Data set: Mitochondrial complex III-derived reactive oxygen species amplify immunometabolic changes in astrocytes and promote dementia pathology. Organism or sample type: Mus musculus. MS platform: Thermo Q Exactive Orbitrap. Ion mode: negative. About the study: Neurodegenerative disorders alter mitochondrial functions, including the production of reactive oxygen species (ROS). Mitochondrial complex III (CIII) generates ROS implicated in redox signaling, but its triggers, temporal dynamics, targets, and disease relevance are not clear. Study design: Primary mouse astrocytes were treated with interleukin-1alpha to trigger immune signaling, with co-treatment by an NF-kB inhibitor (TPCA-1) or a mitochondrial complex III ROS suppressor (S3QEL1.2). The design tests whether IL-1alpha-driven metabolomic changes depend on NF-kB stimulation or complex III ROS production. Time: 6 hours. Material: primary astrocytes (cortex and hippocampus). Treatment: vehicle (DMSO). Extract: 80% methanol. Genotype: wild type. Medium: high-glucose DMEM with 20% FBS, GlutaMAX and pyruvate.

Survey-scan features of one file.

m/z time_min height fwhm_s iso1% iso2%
179.069 9.72 5.7e4 8 - -
277.051 9.72 5.0e4 11 - -
243.048 9.72 4.2e4 18 - -
124.007 9.72 4.1e4 26 - -
179.064 9.74 2.4e5 11 - -
274.177 9.74 1.8e5 11 - -
360.122 9.74 1.6e5 19 - -
132.066 9.74 1.6e5 11 - -
480.123 9.74 1.1e5 11 - -
293.068 9.74 8.4e4 7 - -
208.065 9.74 7.6e4 7 - -
414.093 9.74 7.3e4 7 - -
660.171 9.74 7.2e4 6 - -
307.084 9.74 6.4e4 12 - -
284.125 9.74 6.1e4 8 - -
192.034 9.74 6.0e4 13 - -
342.086 9.74 6.0e4 8 - -
214.951 9.74 4.8e4 14 - -
122.976 9.74 4.6e4 21 - -
285.082 9.76 4.3e5 9 - -
156.912 9.76 2.3e5 5 - -
253.009 9.76 2.0e5 20 - -
282.033 9.76 2.0e5 21 - -
179.045 9.76 1.4e5 10 - -
121.039 9.76 1.4e5 41 - -
454.240 9.76 1.2e5 9 - -
119.039 9.76 9.3e4 13 - -
325.161 9.76 8.0e4 7 - -
233.154 9.76 7.5e4 6 - -
113.029 9.76 7.3e4 10 - -
308.073 9.76 7.3e4 11 - -
325.125 9.76 6.2e4 15 - -
348.141 9.76 6.0e4 6 - -
329.109 9.76 5.4e4 9 - -
217.119 9.78 1.9e5 13 - -
349.161 9.78 1.2e5 13 - -
222.044 9.78 8.3e4 7 - -
835.277 9.78 7.4e4 7 - -
273.120 9.78 7.1e4 12 - -
86.033 9.78 6.8e4 6 - -
